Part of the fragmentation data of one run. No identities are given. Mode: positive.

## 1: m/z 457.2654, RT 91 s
440.1429 (263), 427.2398 (168), 421.1926 (188), 406.0256 (255), 399.2342 (157), 398.2238 (999), 395.2147 (143), 379.2116 (269), 376.4100 (277), 368.2165 (142), 345.1898 (240), 333.1202 (147), 331.0416 (389), 317.1880 (155), 308.2112 (208), 303.1785 (174), 289.1503 (186), 279.1571 (280), 261.1834 (200), 246.1000 (145), 245.1233 (185), 238.1047 (150), 236.1239 (238), 235.1069 (754), 201.1186 (177), 184.8537 (174), 178.1138 (231), 177.0781 (136), 167.0808 (297), 151.0816 (263), 142.1482 (350), 134.0636 (303), 130.0601 (191), 126.0535 (232), 111.0180 (160), 81.0094 (176)

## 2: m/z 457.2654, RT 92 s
432.2639 (268), 398.2301 (392), 368.2271 (431), 368.1997 (222), 367.1864 (402), 333.0761 (516), 276.1564 (283), 268.0962 (501), 256.0896 (441), 255.0373 (193), 248.1338 (297), 237.1253 (260), 235.1161 (311), 221.1221 (393), 205.0875 (614), 204.1086 (496), 191.0549 (312), 180.0724 (500), 177.0776 (548), 177.0406 (389), 167.0874 (313), 157.0981 (209), 154.0707 (304), 151.1106 (529), 150.0793 (388), 150.0659 (541), 150.0377 (414), 145.0516 (211), 138.0441 (576), 131.0755 (547), 129.0643 (384), 111.0203 (345), 108.0445 (298), 91.0451 (290), 81.0271 (438), 81.0105 (999)

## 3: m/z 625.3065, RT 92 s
625.3051 (999), 611.3328 (36), 610.2907 (55), 610.2554 (26), 609.3119 (25), 607.2507 (26), 591.2924 (25), 508.2588 (18), 496.2193 (33), 491.2606 (40), 490.2521 (82), 489.3776 (20), 489.2470 (338), 488.1567 (23), 473.2650 (32), 471.2700 (23), 469.2445 (19), 458.2317 (24), 452.2860 (21), 430.2113 (18), 413.2260 (16), 402.2148 (26), 391.1692 (20), 378.2320 (24), 346.2192 (20), 338.1042 (20), 337.1722 (20), 334.1832 (21), 299.1628 (18), 290.1230 (22), 210.1143 (19), 198.0969 (19), 150.1273 (18), 140.0573 (34), 131.0736 (21), 93.0222 (29)

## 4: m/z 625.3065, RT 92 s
555.2712 (144), 509.2876 (151), 491.2763 (139), 491.2518 (176), 490.2580 (413), 489.2475 (999), 473.2502 (147), 430.2100 (283), 402.2226 (237), 370.1918 (178), 360.1639 (226), 358.1535 (145), 331.1495 (165), 323.0748 (139), 316.1536 (154), 288.1117 (136), 282.0724 (142), 274.1190 (237), 224.1266 (142), 224.1133 (181), 210.0670 (144), 198.1020 (178), 196.0846 (156), 182.1067 (342), 180.0942 (155), 169.0996 (159), 149.0524 (147), 140.0592 (160), 137.0376 (221), 136.1034 (203), 124.0246 (244), 112.0238 (172), 111.0325 (331), 110.0484 (293), 110.0130 (151), 97.0238 (142)

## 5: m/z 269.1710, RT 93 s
269.1676 (999), 256.0543 (12), 255.1764 (8), 253.1135 (8), 242.0759 (12), 230.1593 (18), 229.0996 (9), 213.1169 (8), 212.1035 (9), 191.1046 (17), 189.0907 (8), 185.1227 (6), 185.0945 (31), 164.1003 (12), 152.0609 (24), 151.0767 (5), 151.0245 (23), 149.0694 (12), 121.1000 (11), 109.1029 (18), 95.0823 (7), 95.0430 (12)

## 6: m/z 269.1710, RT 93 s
269.1721 (999), 252.2231 (81), 252.1403 (71), 227.1025 (63), 225.1188 (92), 213.1270 (48), 211.0874 (250), 209.0876 (56), 198.0479 (113), 197.1145 (34), 185.1318 (166), 183.1131 (175), 170.0973 (54), 165.1295 (43), 161.0643 (153), 160.1074 (49), 159.0756 (92), 158.0934 (139), 154.9949 (59), 147.0880 (113), 129.0629 (177), 117.0659 (90), 108.0375 (89), 104.0451 (112), 86.0932 (185), 81.0631 (65), 79.0490 (185), 71.0453 (133), 61.0265 (156)

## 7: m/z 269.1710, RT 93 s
255.0814 (184), 252.1353 (234), 210.0689 (757), 197.0837 (317), 179.0849 (645), 171.1103 (566), 166.0723 (803), 165.0720 (151), 156.0470 (350), 155.0852 (330), 154.0541 (466), 153.0638 (752), 143.0764 (167), 142.0731 (120), 140.8681 (152), 132.9916 (566), 130.0671 (501), 125.0192 (436), 110.0526 (131), 95.0464 (530), 88.0186 (582), 86.0556 (501), 81.0659 (559), 79.0502 (760), 77.0413 (999), 68.9966 (376)

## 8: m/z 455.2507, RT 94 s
441.3394 (226), 440.1914 (157), 440.0486 (94), 437.1995 (78), 414.1409 (102), 391.7436 (76), 387.2133 (133), 377.1456 (133), 373.1676 (147), 356.1634 (180), 350.1349 (136), 343.0316 (108), 334.0950 (93), 314.1194 (999), 312.2798 (75), 300.0938 (208), 268.0749 (162), 237.1013 (423), 228.0819 (321), 205.9836 (101), 190.0754 (102), 173.8716 (140), 159.0239 (168), 58.0224 (134)

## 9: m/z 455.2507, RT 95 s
441.1866 (72), 408.1805 (82), 399.1789 (374), 398.1783 (999), 343.1497 (71), 326.1427 (65), 326.1129 (112), 325.1307 (82), 324.1043 (139), 314.1346 (109), 314.1182 (172), 284.1113 (104), 236.0638 (81), 225.0648 (98), 212.0434 (71), 207.0667 (123), 190.0601 (66), 164.0160 (175), 153.9888 (97), 150.0345 (75), 141.0167 (98), 137.9953 (130), 136.0215 (95), 124.0580 (146), 122.0099 (103), 121.0135 (73), 120.0272 (77), 119.9899 (88), 118.9959 (119), 111.9795 (71), 110.9775 (150), 109.9691 (65), 105.9916 (70), 70.0216 (70), 69.0235 (88), 58.0248 (118)

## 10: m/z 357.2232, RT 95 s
340.2455 (763), 295.1122 (679), 278.1239 (633), 258.1075 (999)

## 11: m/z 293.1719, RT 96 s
276.1608 (323), 276.1042 (519), 275.1158 (356), 234.9923 (283), 233.9918 (503), 233.9585 (309), 233.9428 (382), 221.9554 (94), 200.9668 (486), 198.1376 (419), 183.0330 (435), 180.0826 (828), 174.0440 (122), 163.0566 (999), 143.0290 (643), 129.0223 (409), 109.0137 (133), 108.0374 (225), 107.0356 (205), 95.0396 (370)

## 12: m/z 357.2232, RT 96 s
342.8841 (281), 342.1483 (758), 313.1052 (376), 271.9428 (999), 270.0582 (526), 263.8140 (158), 229.0639 (461), 227.0837 (254), 170.0544 (505), 159.0196 (610), 135.0269 (236), 134.0489 (581), 131.0356 (402), 119.0332 (394)

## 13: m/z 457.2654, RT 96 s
455.2197 (156), 452.1653 (626), 400.1606 (832), 399.1770 (444), 398.1899 (578), 365.1493 (999), 326.1127 (894), 326.0320 (331), 321.9980 (919), 320.0909 (268), 301.1224 (659), 236.0680 (634), 201.0359 (806), 184.0764 (430), 164.0068 (588), 136.0168 (452)

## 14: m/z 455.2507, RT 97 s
399.1708 (280), 398.1739 (404), 396.1706 (246), 370.1815 (408), 369.1570 (238), 354.1685 (232), 343.1403 (335), 342.1387 (253), 315.1190 (302), 314.1468 (402), 314.1224 (999), 310.0854 (338), 284.1083 (239), 276.1093 (332), 244.0730 (311), 235.0502 (218), 221.0748 (261), 221.0551 (220), 219.0863 (417), 200.0475 (522), 197.0379 (246), 174.0082 (481), 173.0251 (336), 165.0154 (592), 164.0244 (267), 164.0123 (305), 162.0387 (365), 156.0294 (218), 149.0076 (270), 137.9949 (390), 124.9918 (309), 121.0342 (318), 110.9843 (225), 109.9693 (300), 97.9712 (345), 91.0110 (580)

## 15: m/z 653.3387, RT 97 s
635.2974 (634), 610.3245 (575), 609.3185 (999), 607.2834 (390), 568.2348 (499), 523.2637 (415), 504.1630 (400), 499.2364 (275), 492.1915 (393), 473.2194 (565), 472.2106 (348), 472.1688 (289), 457.2182 (288), 456.2315 (337), 456.2097 (381), 455.2011 (845), 452.1563 (359), 449.1595 (315), 446.1688 (283), 441.1999 (431), 430.1717 (882), 415.1639 (396), 406.1455 (464), 403.1676 (397), 395.1526 (455), 308.1074 (317), 285.1169 (274), 274.0612 (427), 267.1168 (347), 248.0660 (464), 183.0626 (482), 168.0514 (378), 146.0427 (522), 118.0327 (294), 79.0111 (404), 53.9931 (812)

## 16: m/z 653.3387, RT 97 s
638.3200 (182), 637.3062 (324), 635.2871 (231), 612.3266 (192), 609.3116 (291), 555.2817 (191), 474.1949 (197), 473.2073 (328), 472.1841 (357), 457.2215 (234), 454.1824 (241), 432.1867 (433), 430.1986 (210), 430.1648 (392), 414.1769 (999), 412.1909 (264), 398.1390 (293), 394.1775 (209), 389.1549 (167), 340.0979 (272), 316.1432 (203), 314.0827 (261), 298.0912 (171), 276.0977 (157), 274.0545 (173), 258.0610 (153), 232.0696 (162), 224.0717 (335), 209.0777 (161), 204.0402 (430), 196.0325 (153), 175.0432 (211), 173.9949 (165), 166.9991 (197), 162.9934 (152), 131.0285 (179)

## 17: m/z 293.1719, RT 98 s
278.1645 (380), 277.1522 (170), 277.1218 (441), 276.1895 (816), 276.1494 (169), 275.1160 (133), 239.0479 (999), 237.0576 (375), 207.0422 (106), 201.0806 (201), 192.9884 (200), 179.0306 (288), 169.1033 (142), 163.0245 (481), 93.0307 (319), 83.0355 (234), 79.0103 (378)

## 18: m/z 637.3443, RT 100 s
637.3434 (999), 622.3006 (12), 619.3215 (17), 619.2350 (15), 611.7828 (7), 503.2700 (9), 478.2430 (8), 474.2717 (7), 460.2843 (9), 460.2390 (9), 458.2114 (6), 457.2444 (7), 456.2584 (15), 452.2965 (9), 438.2139 (11), 398.2231 (8), 389.1749 (10), 371.1674 (6), 368.2094 (10), 361.2198 (10), 349.0429 (6), 328.1452 (7), 294.1031 (7), 290.1732 (12), 252.1146 (5), 235.1053 (12), 222.1003 (7), 221.0923 (18), 219.0843 (8), 205.1186 (21), 205.0985 (6), 174.1079 (16), 170.1135 (7), 149.0527 (6), 146.0589 (10), 132.0373 (13)

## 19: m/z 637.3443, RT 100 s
637.3453 (999), 621.3024 (15), 620.3539 (25), 619.3181 (17), 557.0925 (13), 545.2808 (17), 504.2718 (15), 473.2762 (14), 460.2533 (16), 457.2603 (35), 456.2588 (72), 416.6695 (12), 414.2137 (36), 375.1754 (12), 372.1628 (41), 371.1677 (34), 370.1603 (16), 368.2202 (46), 362.1487 (11), 360.1324 (11), 351.1220 (12), 342.1613 (13), 303.1019 (13), 299.0674 (13), 286.1354 (11), 275.1068 (12), 249.1199 (12), 245.0929 (31), 222.1467 (14), 216.1269 (21), 202.1401 (21), 181.1086 (18), 172.0675 (30), 167.0900 (10), 111.0236 (20), 64.0136 (12)

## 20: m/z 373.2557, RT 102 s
373.2556 (999), 242.8868 (163), 230.0208 (211), 209.1073 (740), 197.0743 (98), 181.0940 (203), 173.0779 (194), 168.0967 (50), 149.1255 (166), 138.0835 (205), 130.0593 (540), 107.0793 (295), 105.0282 (228), 95.0836 (438), 83.0765 (186), 69.0648 (337), 69.0483 (351), 57.0654 (340)

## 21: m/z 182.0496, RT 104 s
166.0226 (115), 165.0168 (180), 157.0656 (84), 152.0593 (58), 147.0793 (55), 135.0469 (213), 134.0439 (999), 119.0818 (116), 119.0323 (73), 96.0754 (90), 94.0631 (140), 93.0656 (75), 84.0405 (116), 82.0370 (113), 80.0531 (76), 80.0237 (85), 79.0504 (62), 70.0621 (130)

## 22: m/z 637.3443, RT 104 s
637.3480 (278), 619.3263 (512), 593.3600 (130), 546.2686 (137), 545.2734 (140), 527.2574 (110), 473.2500 (132), 456.2309 (485), 437.1986 (122), 436.2054 (365), 416.2332 (183), 415.2214 (220), 414.2231 (999), 412.2595 (199), 412.2360 (146), 398.2268 (269), 394.2234 (113), 368.2101 (133), 350.1697 (113), 346.1561 (160), 340.1790 (136), 328.1583 (130), 314.1680 (122), 288.1547 (118), 230.0741 (115), 225.1184 (106), 224.1223 (210), 204.0978 (217), 191.0845 (117), 172.0677 (179), 121.0595 (100), 119.0466 (98), 112.1103 (103), 94.0366 (97), 81.0143 (103), 79.0518 (98)

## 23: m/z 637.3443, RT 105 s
637.3445 (999), 634.6622 (7), 633.5999 (6), 620.3784 (8), 620.3284 (15), 619.3219 (16), 594.3494 (10), 593.3505 (23), 545.2776 (11), 528.9496 (10), 527.2587 (15), 503.2775 (6), 498.2913 (8), 458.5081 (6), 457.2479 (10), 456.2452 (17), 455.2195 (15), 440.2246 (14), 436.1971 (51), 414.2143 (24), 412.2462 (17), 406.2007 (13), 399.2525 (11), 399.2302 (9), 398.2435 (11), 358.2082 (6), 342.1926 (7), 320.1756 (14), 249.1257 (9), 229.0848 (9), 204.0991 (10), 186.1106 (19), 157.0785 (13), 156.0881 (10), 140.0659 (14), 111.0246 (13)

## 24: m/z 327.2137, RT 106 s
269.0941 (360), 260.0533 (272), 195.0602 (399), 188.0533 (179), 171.0516 (385), 156.0329 (270), 150.0143 (724), 145.0084 (358), 131.0365 (330), 97.0506 (999), 93.0675 (136), 70.0230 (232), 62.0180 (669)

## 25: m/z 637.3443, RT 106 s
619.3076 (382), 594.3144 (536), 551.2603 (554), 547.2726 (375), 532.2641 (369), 503.2205 (319), 503.1620 (840), 488.1492 (465), 472.1918 (360), 458.2095 (490), 441.1930 (274), 440.1916 (636), 436.1448 (261), 433.1353 (363), 414.1816 (296), 373.1299 (598), 249.0747 (999), 204.0479 (687), 147.8280 (263)

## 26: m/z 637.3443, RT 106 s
622.2699 (199), 621.3053 (254), 620.2993 (368), 619.3087 (999), 601.3072 (177), 596.3273 (261), 595.3081 (177), 593.3140 (297), 579.2360 (129), 578.2591 (346), 545.2596 (139), 458.1263 (228), 457.2114 (160), 456.1862 (216), 440.1916 (205), 439.2056 (572), 436.1544 (404), 418.1489 (111), 415.1783 (140), 414.1772 (171), 412.1953 (171), 398.7420 (119), 398.1788 (236), 378.1408 (258), 372.1665 (139), 360.1948 (116), 352.0898 (141), 309.0708 (146), 301.0653 (381), 292.1198 (108), 274.0477 (178), 235.0124 (151), 207.0474 (125), 201.0312 (214), 180.0404 (164), 140.0157 (133)

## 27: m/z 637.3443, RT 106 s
621.3312 (231), 595.3214 (196), 593.3182 (344), 549.9721 (160), 504.1702 (160), 495.2428 (235), 483.2281 (158), 456.1866 (222), 437.1659 (216), 436.1687 (356), 418.1652 (158), 416.1836 (334), 415.1739 (244), 414.1742 (843), 412.1959 (451), 399.1973 (196), 399.1727 (290), 398.1756 (999), 396.2051 (154), 380.1621 (184), 332.1331 (267), 322.1109 (188), 275.1395 (199), 252.0694 (211), 225.0707 (174), 224.0650 (307), 223.0582 (225), 205.0525 (406), 204.0479 (323), 196.0386 (165), 193.9944 (182), 190.0275 (198), 188.0110 (205), 172.0265 (295), 131.9897 (183), 110.9908 (249)

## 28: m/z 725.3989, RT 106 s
628.2555 (70), 576.2487 (97), 565.3082 (222), 564.3091 (485), 563.3111 (999), 518.2935 (57), 504.2738 (58), 450.2281 (85), 434.2103 (64), 433.2062 (123), 432.2058 (455), 420.1963 (80), 413.1478 (109), 406.1524 (60), 397.2060 (74), 383.1911 (96), 382.1906 (108), 328.1151 (57), 286.0959 (63), 274.0851 (60), 266.1048 (72), 262.0884 (102), 260.0706 (67), 252.0887 (95), 251.0859 (204), 234.0605 (117), 223.0906 (89), 209.0836 (78), 208.0800 (73), 200.0492 (60), 184.0795 (85), 182.0624 (170), 171.0612 (99), 140.0136 (211), 132.0481 (80), 70.0174 (62)

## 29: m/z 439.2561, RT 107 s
422.1984 (46), 421.2294 (65), 382.1953 (44), 381.1875 (198), 380.1864 (569), 353.1462 (38), 349.1614 (42), 348.1621 (281), 347.1576 (999), 347.1102 (34), 330.1315 (124), 317.2017 (31), 310.0680 (35), 303.1454 (31), 290.1438 (32), 289.1244 (46), 288.1205 (126), 273.1310 (34), 259.0873 (40), 249.0868 (40), 244.0931 (33), 189.0407 (81), 171.0777 (46), 150.0154 (39), 124.0002 (36)

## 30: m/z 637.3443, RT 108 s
622.2745 (440), 620.3076 (651), 619.3309 (307), 619.3077 (740), 595.3456 (304), 593.3367 (999), 575.3203 (404), 546.2520 (279), 545.2561 (863), 524.2273 (262), 517.2527 (263), 516.2579 (317), 507.2343 (496), 491.2248 (365), 457.0851 (370), 456.2053 (678), 450.1942 (712), 440.2060 (514), 436.1716 (388), 415.2175 (294), 414.1911 (667), 412.2175 (349), 399.2018 (588), 399.1665 (369), 398.1950 (445), 388.1362 (661), 386.1969 (436), 378.1981 (354), 364.1414 (252), 346.1251 (790), 306.1094 (248), 204.0870 (245), 145.0172 (400), 141.0395 (324), 109.0380 (269), 84.0113 (522)

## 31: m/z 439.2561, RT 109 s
439.2552 (999), 422.8965 (26), 398.1690 (40), 383.2312 (68), 382.2313 (91), 381.2177 (161), 380.2207 (418), 349.1978 (59), 348.1948 (80), 347.1905 (696), 344.1790 (65), 304.2020 (35), 288.1534 (53), 262.1112 (34), 244.1362 (24), 229.1404 (49), 229.0804 (24), 221.1364 (58), 213.1195 (41), 205.1236 (27), 159.0400 (44), 111.1110 (29), 89.0557 (28)

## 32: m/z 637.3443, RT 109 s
637.3453 (999), 623.3081 (19), 619.3382 (9), 594.3471 (19), 593.3704 (13), 593.3117 (9), 580.2947 (11), 572.2383 (9), 545.2776 (27), 535.8430 (13), 524.2517 (13), 480.2015 (16), 456.2457 (6), 450.4154 (10), 443.3102 (9), 440.2341 (11), 436.2467 (15), 416.1697 (26), 398.2239 (17), 390.1774 (5), 312.1843 (20)

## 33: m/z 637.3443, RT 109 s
637.3430 (999), 623.5424 (11), 619.3401 (30), 601.3209 (16), 595.3508 (10), 594.3879 (12), 594.3526 (11), 593.3629 (50), 575.3506 (13), 575.3024 (17), 554.1336 (21), 546.2903 (13), 545.2581 (28), 507.2447 (27), 506.2422 (28), 459.2564 (24), 458.2522 (10), 457.2314 (28), 456.2334 (31), 455.2416 (23), 440.2682 (25), 440.2402 (20), 438.2868 (21), 416.1754 (13), 414.2164 (33), 406.2329 (14), 398.2233 (10), 396.2061 (16), 381.1596 (11), 332.1706 (27), 322.1728 (41), 304.1478 (12), 283.1053 (9), 140.0665 (12), 132.0984 (10), 125.0135 (12)

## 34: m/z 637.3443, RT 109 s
637.3513 (321), 619.3563 (173), 619.3264 (134), 595.3425 (151), 594.3533 (231), 516.2792 (138), 509.2004 (177), 456.2390 (133), 451.2396 (140), 450.2229 (136), 438.2224 (167), 415.2281 (211), 414.3181 (132), 414.2146 (217), 413.2517 (312), 399.2297 (125), 398.2254 (999), 396.2149 (153), 394.2303 (249), 386.2282 (155), 364.1642 (218), 352.1850 (169), 330.1602 (133), 322.1788 (248), 320.1746 (228), 274.1042 (287), 270.1417 (131), 249.0795 (144), 238.1339 (141), 212.1122 (130), 210.1063 (263), 204.0954 (183), 145.0998 (127), 140.0666 (138), 111.0257 (189), 72.0470 (130)

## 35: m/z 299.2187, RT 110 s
299.2165 (999), 283.1839 (45), 254.0828 (50), 242.1465 (57), 239.0852 (48), 227.1131 (37), 222.2509 (40), 185.0974 (42), 89.0618 (43), 81.0663 (98), 67.0516 (44), 57.0706 (51)

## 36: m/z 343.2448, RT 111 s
343.2437 (999), 329.1798 (18), 327.2989 (32), 326.3040 (80), 286.2143 (35), 286.1686 (35), 268.2034 (58), 246.0912 (25), 215.1428 (54), 213.1365 (51), 207.9472 (35), 205.1188 (56), 193.0983 (24), 188.1188 (20), 183.7858 (27), 174.1190 (42), 173.1279 (102), 171.1171 (36), 166.0834 (72), 165.0852 (68), 162.0970 (20), 160.0826 (21), 157.0966 (110), 155.0865 (55), 154.0691 (31), 145.0946 (59), 133.0966 (44), 132.0969 (38), 129.0704 (29), 124.1175 (19), 112.0750 (34), 111.1176 (19), 109.0962 (30), 107.0479 (21), 89.0558 (54), 56.0475 (36)

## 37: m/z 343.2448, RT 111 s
215.1393 (457), 207.1200 (377), 174.0970 (374), 172.1253 (109), 170.1091 (237), 156.1003 (72), 156.0835 (525), 155.0822 (97), 145.0993 (373), 144.9243 (222), 143.0820 (672), 142.0790 (804), 141.0627 (197), 135.1117 (311), 135.0730 (270), 129.0677 (631), 120.0816 (224), 119.0812 (161), 107.0811 (759), 106.0827 (486), 105.0678 (146), 104.0569 (546), 97.0981 (114), 95.0453 (999), 93.0686 (480), 91.0521 (271), 81.0664 (242), 73.0505 (48), 70.0674 (191), 69.0671 (532), 68.0493 (97), 67.0528 (244), 57.0302 (380), 56.0499 (330), 55.0513 (908)

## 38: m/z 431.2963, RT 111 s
431.2970 (999), 417.2515 (29), 416.2317 (41), 415.2519 (18), 414.2593 (10), 398.2234 (18), 396.2249 (25), 388.2411 (21), 380.2122 (50), 370.2156 (19), 345.1794 (34), 301.1347 (15), 283.1290 (47), 282.1477 (73), 274.9785 (13), 267.1453 (15), 241.1500 (29), 240.1376 (36), 231.0944 (43), 228.0876 (58), 224.1234 (53), 223.1425 (21), 223.1065 (17), 222.1268 (14), 215.1378 (15), 215.1030 (77), 195.0776 (22), 194.1227 (41), 192.1041 (13), 182.1160 (21), 161.0970 (37), 157.0978 (20), 141.0480 (36), 89.0580 (61), 88.0332 (37), 84.0760 (62)

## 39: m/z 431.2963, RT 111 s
431.2941 (999), 417.2180 (34), 367.1814 (31), 340.1806 (67), 313.1527 (19), 304.1846 (39), 291.2218 (29), 288.1715 (19), 282.1750 (43), 267.1287 (22), 264.1441 (36), 246.2366 (25), 243.1752 (20), 240.1302 (23), 239.1393 (72), 239.0970 (39), 237.1417 (33), 234.1529 (31), 231.0941 (48), 227.0959 (55), 223.1070 (63), 215.1359 (41), 214.1395 (32), 213.1217 (36), 209.0739 (23), 207.1141 (24), 201.1219 (32), 188.0785 (22), 172.1174 (35), 170.1076 (32), 164.1068 (56), 145.0991 (65), 136.1113 (34), 132.0612 (47), 131.0912 (26), 81.0679 (51)

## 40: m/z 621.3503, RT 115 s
603.3224 (223), 504.1965 (399), 486.1764 (201), 440.2112 (263), 399.2603 (380), 398.1948 (265), 396.2151 (232), 140.0351 (999)

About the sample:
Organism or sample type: Antarctic bacteria
Mass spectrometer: Agilent QTOF
Sample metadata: treatment: sodium nitroprusside (SNP); medium: ISP4
Project: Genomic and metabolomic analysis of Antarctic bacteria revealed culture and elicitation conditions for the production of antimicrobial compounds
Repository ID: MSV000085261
